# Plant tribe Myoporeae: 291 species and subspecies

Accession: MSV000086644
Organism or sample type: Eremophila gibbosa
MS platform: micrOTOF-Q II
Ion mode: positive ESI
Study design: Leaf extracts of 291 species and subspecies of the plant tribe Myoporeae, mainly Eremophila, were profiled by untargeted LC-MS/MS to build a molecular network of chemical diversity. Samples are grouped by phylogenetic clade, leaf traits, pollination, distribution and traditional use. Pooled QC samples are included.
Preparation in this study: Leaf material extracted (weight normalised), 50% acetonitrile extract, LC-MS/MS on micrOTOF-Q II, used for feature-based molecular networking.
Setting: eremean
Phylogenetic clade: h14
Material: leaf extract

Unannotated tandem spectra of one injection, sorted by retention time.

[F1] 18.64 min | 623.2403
381.0579	3
545.2150	6
573.2233	4
574.2193	3
605.2433	37
606.2526	17
607.2361	4
607.3185	3
623.2466	100

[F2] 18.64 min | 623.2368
431.2183	6
536.2482	6
545.2121	14
545.2639	10
546.2231	10
574.2122	7
605.2382	100
605.3644	17
606.2358	44

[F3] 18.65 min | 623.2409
545.2084	8
545.3322	3
562.1892	3
573.2190	8
591.2407	4
605.2266	35
606.2433	13
607.2391	5
607.2806	6
623.2498	100

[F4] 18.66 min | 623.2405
229.1843	9
545.2135	20
545.3281	10
546.2219	10
546.2747	10
573.2236	10
605.2330	100
606.2372	43
607.2480	10

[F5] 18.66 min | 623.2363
81.0768	8
545.2140	30
546.2222	11
573.2003	13
605.2388	100
606.2470	39
607.2413	22

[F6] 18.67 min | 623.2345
517.2547	10
545.2147	20
546.2136	17
555.1850	11
564.2498	13
605.2368	100
606.2654	38
607.2344	11

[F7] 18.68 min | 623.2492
473.2063	3
533.2285	3
545.2136	5
546.2254	6
555.1940	3
563.2333	4
593.0327	3
605.2369	42
606.2424	14
623.2490	100

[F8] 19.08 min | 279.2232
67.0535	100
69.0698	10
79.0546	13
81.0701	95
82.0719	5
83.0869	5
91.0569	7
93.0719	10
95.0854	82
96.0917	5
107.0854	13
109.1011	64
110.1062	6
121.1093	7
123.1157	25
135.1197	8
145.0982	5
149.0930	5
151.1474	5
173.1360	7
187.1707	6

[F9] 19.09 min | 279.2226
67.0548	66
68.0553	8
69.0701	9
79.0539	6
81.0701	100
82.0756	11
83.0817	6
93.0717	9
95.0850	76
96.0880	6
97.1036	5
109.1013	46
110.1061	8
119.0851	5
121.0975	5
123.1186	18
135.0807	4
135.1196	5
137.1345	6
147.1173	4
150.1341	5
219.1181	4

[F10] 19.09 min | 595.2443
413.1871	4
595.2499	100

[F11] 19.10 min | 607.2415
335.1957	100
581.2856	92

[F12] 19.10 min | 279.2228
67.0536	92
68.0569	6
69.0690	6
79.0538	7
81.0697	100
81.1145	4
82.0711	8
83.0881	6
91.0501	5
93.0701	13
95.0862	100
96.0879	7
105.0687	4
107.0852	8
109.0991	49
110.1066	5
121.1024	6
123.1183	34
135.1148	6
137.1325	8
149.1305	7
151.1493	6

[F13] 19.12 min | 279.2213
65.0368	5
67.0537	69
68.0570	8
69.0689	8
79.0549	10
81.0700	100
83.0846	8
93.0700	19
95.0860	91
96.0903	9
97.0635	4
109.1018	45
110.1045	5
119.0839	4
121.1007	8
123.1149	21
135.1195	4
147.1133	8
149.1317	6
161.1274	6
179.1438	4
209.1508	4

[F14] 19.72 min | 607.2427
331.1839	9
431.2002	6
547.2258	29
548.2203	6
548.2808	8
589.1843	6
607.2509	100

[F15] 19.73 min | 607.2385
150.9830	39
290.1534	39
547.2322	100
548.2061	67
548.2627	43

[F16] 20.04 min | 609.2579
149.1237	4
205.1966	3
282.2793	8
591.2557	7
609.2667	100

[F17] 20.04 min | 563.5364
72.1028	6
97.1044	7
139.1324	5
247.2429	12
265.2501	14
266.2520	6
282.2799	100
283.2856	19

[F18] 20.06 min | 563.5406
95.0855	6
212.2070	5
247.2393	14
265.2555	15
266.2562	8
282.2807	100
283.2816	18

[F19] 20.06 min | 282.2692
67.0556	12
69.0698	63
71.0838	30
79.0541	9
81.0722	24
83.0845	100
85.0998	17
86.0594	21
93.0693	28
95.0852	40
97.0643	20
97.1012	60
100.0753	21
107.0847	20
109.0984	14
111.0800	21
111.1167	15
114.0911	30
121.1021	20
125.0945	11
128.1064	13
135.1164	22

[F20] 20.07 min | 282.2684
67.0539	18
69.0687	79
71.0846	27
79.0517	21
81.0687	49
83.0851	100
85.1008	17
86.0595	15
93.0714	28
95.0861	49
97.0646	20
97.1004	77
100.0761	36
107.0895	11
109.1029	16
111.0797	25
111.1169	26
114.0910	44
121.0999	23
128.1049	11
135.1178	12
149.1317	17

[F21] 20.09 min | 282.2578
67.0542	18
69.0695	100
71.0848	24
81.0683	44
83.0848	90
85.1037	12
86.0600	27
93.0721	14
95.0873	23
97.0646	34
97.1009	50
100.0759	44
107.0845	21
109.1010	14
111.0808	14
111.1190	19
114.0913	24
121.0995	22
125.0939	21
128.1049	20
135.1119	22
139.1097	12

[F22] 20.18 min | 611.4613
81.0678	13
95.0819	9
135.1161	10
145.1040	9
259.2047	14
303.2535	9
333.2588	9
520.4344	9
531.2225	10
578.3528	12
592.2433	24
593.2435	10
609.2711	100
611.4610	39

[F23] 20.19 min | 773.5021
135.1205	6
175.0192	6
231.2056	6
233.2607	6
243.2107	7
259.2034	33
260.2047	6
261.2124	6
331.2398	7
333.2330	18
334.2334	6
335.2572	31
335.3236	8
336.2648	6
611.4721	100
611.6281	12
612.4689	48
613.4677	7
720.4944	6
737.5336	7
755.6023	7
756.5370	7

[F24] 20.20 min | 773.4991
67.0525	7
135.1178	7
163.1570	13
241.1949	6
258.1868	6
259.2030	25
261.2326	8
301.2013	6
333.2417	16
334.2400	6
335.2586	29
336.2549	14
337.2760	6
361.2526	6
367.2491	6
593.4611	9
611.4623	100
611.5926	13
612.4735	31
613.4883	12
755.4844	6
773.4992	14

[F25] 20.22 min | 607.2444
301.2382	15
349.2893	18
547.2233	17
548.3033	14
577.2598	13
591.2428	21
607.2498	100

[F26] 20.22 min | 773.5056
161.1358	6
168.0568	5
185.1273	5
229.2028	5
259.2052	24
260.2063	6
261.2167	7
333.2401	17
334.2372	5
335.2552	31
336.2679	6
337.2753	5
593.4482	6
611.4573	100
612.4732	46
613.4756	15
613.5408	7
613.6641	6
701.4745	8
719.4790	6
737.4926	5
755.5104	6

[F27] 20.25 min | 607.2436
335.1863	71
389.3766	75
547.2531	100
548.2870	67
576.7078	73

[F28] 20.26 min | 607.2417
283.1944	49
293.1599	49
547.2183	100
591.2720	73

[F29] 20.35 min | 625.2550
205.0990	1
521.2454	1
537.2429	2
538.2516	11
539.2551	3
565.2417	5
566.2500	4
566.4489	1
581.2723	5
607.2605	4
607.4196	2
608.2579	6
608.3526	2
625.2617	100

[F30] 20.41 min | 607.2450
496.8470	3
519.1627	3
547.2194	3
607.2497	100

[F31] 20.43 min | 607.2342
191.0993	51
295.2511	59
547.2360	100

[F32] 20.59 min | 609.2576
531.2288	24
532.2682	17
559.2157	18
591.2651	100
592.2574	36
607.2119	15

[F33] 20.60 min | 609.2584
531.2294	2
549.2401	1
559.2604	2
591.2542	13
592.2607	4
593.2538	1
607.5588	1
609.2675	100

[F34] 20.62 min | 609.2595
531.2311	12
532.2368	7
559.2292	20
560.2536	6
591.2632	100
592.2626	39
593.2691	9

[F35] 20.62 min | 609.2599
531.2375	10
549.2642	4
550.2519	6
559.2339	10
591.2565	100
591.4462	5
592.2595	31
593.2750	5

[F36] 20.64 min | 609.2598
531.2422	11
559.2421	11
591.2560	100
592.2617	32
593.2516	7

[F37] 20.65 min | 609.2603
531.2360	2
559.2328	1
591.2586	11
592.2584	4
609.2684	100

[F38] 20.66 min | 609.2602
531.2392	1
559.2381	1
591.2600	10
592.2604	3
593.2593	1
609.2687	100

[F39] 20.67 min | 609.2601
531.2371	1
559.2336	1
591.2571	11
592.2606	4
593.2579	1
609.2687	100

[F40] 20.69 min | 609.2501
531.2353	14
532.2406	6
550.2493	5
559.2327	11
591.2582	100
592.2647	36
593.2612	7

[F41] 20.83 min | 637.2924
235.2723	7
337.0188	6
393.0876	9
393.1296	9
525.1730	15
526.1924	8
581.2419	100
581.4193	6
582.2409	35
583.2491	6
591.4307	5

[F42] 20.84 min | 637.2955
147.1406	4
240.0570	4
393.0925	8
525.1729	20
526.2225	6
581.2408	100
582.2459	29
583.2423	4

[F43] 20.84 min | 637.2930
393.0918	12
482.3946	7
525.1852	14
526.1866	6
558.3344	6
581.2427	100
582.2460	39
583.2444	9

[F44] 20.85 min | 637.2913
393.0858	6
525.1749	10
526.1837	5
581.2423	100
582.2418	31

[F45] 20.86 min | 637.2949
295.0941	4
393.0833	5
525.1737	13
581.2399	87
582.2522	25
583.2280	5
637.3026	100

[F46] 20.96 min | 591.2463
589.2266	100
589.3305	88

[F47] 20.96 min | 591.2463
589.3006	100

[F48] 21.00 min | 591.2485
531.2624	75
589.2341	100

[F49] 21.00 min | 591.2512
424.7003	1
537.6771	2
591.2578	100

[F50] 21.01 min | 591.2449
531.2371	100

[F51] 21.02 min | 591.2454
465.4566	74
531.2516	95
531.3055	79
533.2662	100

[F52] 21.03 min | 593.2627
532.2660	4
533.2582	10
567.0745	5
591.2548	100

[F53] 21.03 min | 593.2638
383.2510	4
531.2264	5
533.2654	9
591.2582	100
591.4383	6

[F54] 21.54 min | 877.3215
860.8973	100

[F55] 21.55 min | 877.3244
591.2291	84
603.2632	66
845.3216	100

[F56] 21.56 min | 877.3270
856.0176	100
872.8104	95

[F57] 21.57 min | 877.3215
795.8294	4
845.3121	7
877.3329	100

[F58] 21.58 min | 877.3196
877.3375	100
877.5233	15

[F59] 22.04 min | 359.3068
57.0702	7
67.0537	17
69.0689	27
71.0850	100
81.0688	56
83.0837	32
85.0997	71
86.1050	9
95.0852	68
97.1003	30
99.1162	8
109.1008	40
111.1163	21
123.1164	21
125.1300	6
127.1524	6
137.1290	7
141.1597	7
249.2541	8
267.2690	20
285.2855	7
341.3009	25

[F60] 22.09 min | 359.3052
67.0538	21
69.0686	22
71.0862	83
81.0688	41
83.0853	29
84.0896	7
85.1006	100
95.0862	66
97.1001	26
99.1151	23
103.0760	6
109.1004	35
111.1127	12
123.1172	21
127.1483	8
137.1296	9
267.2680	20
285.2961	11
341.3042	10
341.3513	9
342.3145	8
342.3732	5

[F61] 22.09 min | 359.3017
67.0563	14
69.0708	15
71.0852	100
72.0903	10
81.0708	41
82.0695	6
83.0853	35
85.1000	69
86.1045	10
95.0865	69
97.1028	35
99.1181	10
109.1021	30
110.1038	6
110.1246	8
111.1192	13
123.1172	11
137.1343	10
249.2622	6
267.2703	11
286.2981	6
341.3021	17

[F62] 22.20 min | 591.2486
67.0512	5
133.1089	6
135.1056	5
147.1120	9
161.1262	8
162.1286	6
259.2012	10
313.2733	25
333.2497	14
591.2554	100

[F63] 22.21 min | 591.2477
95.0822	34
147.1119	33
191.0695	68
236.2692	34
241.1942	40
259.2048	99
313.2654	100
333.2519	70
335.2161	40
